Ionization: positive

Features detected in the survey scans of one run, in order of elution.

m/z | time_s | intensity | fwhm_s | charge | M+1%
685.400 | 248 | 4.7e4 | 2 | - | -
584.839 | 248 | 4.5e4 | 2 | 2 | 56
688.618 | 248 | 4.3e4 | 2 | - | -
694.005 | 248 | 4.2e4 | 2 | - | -
693.804 | 248 | 4.1e4 | 2 | - | -
590.197 | 248 | 4.0e4 | 1 | - | -
591.842 | 248 | 3.8e4 | 2 | - | -
571.176 | 248 | 3.6e4 | 1 | - | -
686.402 | 248 | 3.5e4 | 2 | - | -
694.203 | 248 | 2.8e4 | 1 | - | -
574.829 | 248 | 2.7e4 | 2 | - | -
578.332 | 248 | 2.6e4 | 1 | - | -
689.402 | 248 | 2.6e4 | 2 | - | -
696.436 | 248 | 5.8e4 | 2 | - | -
598.347 | 248 | 5.3e4 | 2 | - | -
584.544 | 248 | 4.9e4 | 2 | - | -
582.190 | 248 | 4.8e4 | 2 | - | -
221.138 | 248 | 4.7e4 | 4 | - | -
697.409 | 248 | 4.3e4 | 2 | - | -
265.166 | 248 | 4.2e4 | 7 | - | -
871.282 | 248 | 4.1e4 | 2 | 2 | 154
870.040 | 248 | 3.9e4 | 2 | - | -
701.435 | 248 | 3.9e4 | 2 | - | -
702.807 | 248 | 3.8e4 | 2 | - | -
872.032 | 248 | 3.6e4 | 1 | - | -
702.611 | 248 | 3.4e4 | 2 | - | -
695.205 | 248 | 3.0e4 | 2 | - | -
767.470 | 248 | 2.7e4 | 5 | - | -
706.415 | 248 | 2.4e4 | 2 | - | -
585.027 | 248 | 6.1e4 | 2 | - | -
592.187 | 248 | 5.9e4 | 2 | - | -
597.197 | 248 | 4.9e4 | 3 | - | -
605.849 | 248 | 4.7e4 | 1 | - | -
590.550 | 248 | 4.7e4 | 2 | - | -
596.347 | 248 | 4.4e4 | 2 | 2 | 83
705.237 | 248 | 4.2e4 | 2 | - | -
700.438 | 248 | 3.5e4 | 2 | - | -
589.342 | 248 | 3.4e4 | 2 | - | -
705.438 | 248 | 3.4e4 | 2 | - | -
582.358 | 248 | 3.4e4 | 3 | - | -
883.040 | 248 | 3.3e4 | 1 | - | -
711.813 | 248 | 3.2e4 | 1 | - | -
702.411 | 248 | 3.1e4 | 2 | - | -
309.190 | 248 | 2.6e4 | 8 | - | -
704.809 | 248 | 2.4e4 | 1 | - | -
704.213 | 248 | 2.1e4 | 1 | - | -
892.557 | 249 | 6.1e4 | 2 | - | -
893.787 | 249 | 5.6e4 | 2 | - | -
717.249 | 249 | 5.3e4 | 2 | - | -
893.544 | 249 | 5.3e4 | 2 | - | -
882.283 | 249 | 5.1e4 | 2 | - | -
719.238 | 249 | 4.6e4 | 2 | - | -
892.808 | 249 | 4.3e4 | 2 | - | -
599.349 | 249 | 3.9e4 | 2 | - | -
723.441 | 249 | 3.7e4 | 7 | - | -
711.614 | 249 | 3.7e4 | 2 | - | -
711.415 | 249 | 3.6e4 | 2 | - | -
905.049 | 249 | 3.4e4 | 1 | - | -
606.851 | 249 | 3.1e4 | 2 | - | -
714.039 | 249 | 3.1e4 | 2 | - | -
600.346 | 249 | 2.9e4 | 1 | - | -
199.125 | 249 | 2.5e4 | 6 | - | -
903.305 | 249 | 6.1e4 | 1 | 2 | 64
719.638 | 249 | 6.1e4 | 2 | - | -
603.698 | 249 | 5.9e4 | 2 | 2 | 87
605.208 | 249 | 5.8e4 | 2 | - | -
717.849 | 249 | 5.7e4 | 2 | - | -
903.559 | 249 | 5.6e4 | 2 | - | -
610.855 | 249 | 5.5e4 | 2 | - | -
613.356 | 249 | 4.9e4 | 2 | - | -
604.349 | 249 | 4.0e4 | 2 | 2 | 106
620.359 | 249 | 3.9e4 | 2 | - | -
600.050 | 249 | 3.9e4 | 2 | - | -
610.354 | 249 | 3.5e4 | 2 | - | -
718.055 | 249 | 3.5e4 | 1 | - | -
133.085 | 249 | 3.4e4 | 7 | - | -
503.307 | 249 | 3.0e4 | 8 | - | -
726.855 | 249 | 2.9e4 | 1 | - | -
516.312 | 249 | 2.0e4 | 3 | - | -
618.205 | 249 | 6.2e4 | 2 | - | -
735.856 | 249 | 6.2e4 | 2 | - | -
612.882 | 249 | 6.0e4 | 2 | - | -
735.462 | 249 | 5.7e4 | 2 | - | -
613.062 | 249 | 5.6e4 | 2 | - | -
736.851 | 249 | 4.9e4 | 1 | - | -
914.318 | 249 | 4.8e4 | 2 | 2 | 80
914.564 | 249 | 4.7e4 | 2 | - | -
615.386 | 249 | 4.7e4 | 2 | - | -
612.566 | 249 | 4.0e4 | 1 | - | -
618.358 | 249 | 4.0e4 | 2 | - | -
607.040 | 249 | 3.9e4 | 2 | - | -
177.113 | 249 | 3.8e4 | 7 | - | -
734.860 | 249 | 3.7e4 | 1 | - | -
619.705 | 249 | 3.6e4 | 1 | - | -
531.614 | 249 | 3.5e4 | 1 | - | -
525.319 | 249 | 3.1e4 | 1 | - | -
915.307 | 249 | 3.0e4 | 2 | 2 | 161
745.455 | 249 | 2.9e4 | 2 | - | -
621.359 | 249 | 2.8e4 | 1 | - | -
731.431 | 249 | 2.8e4 | 1 | - | -
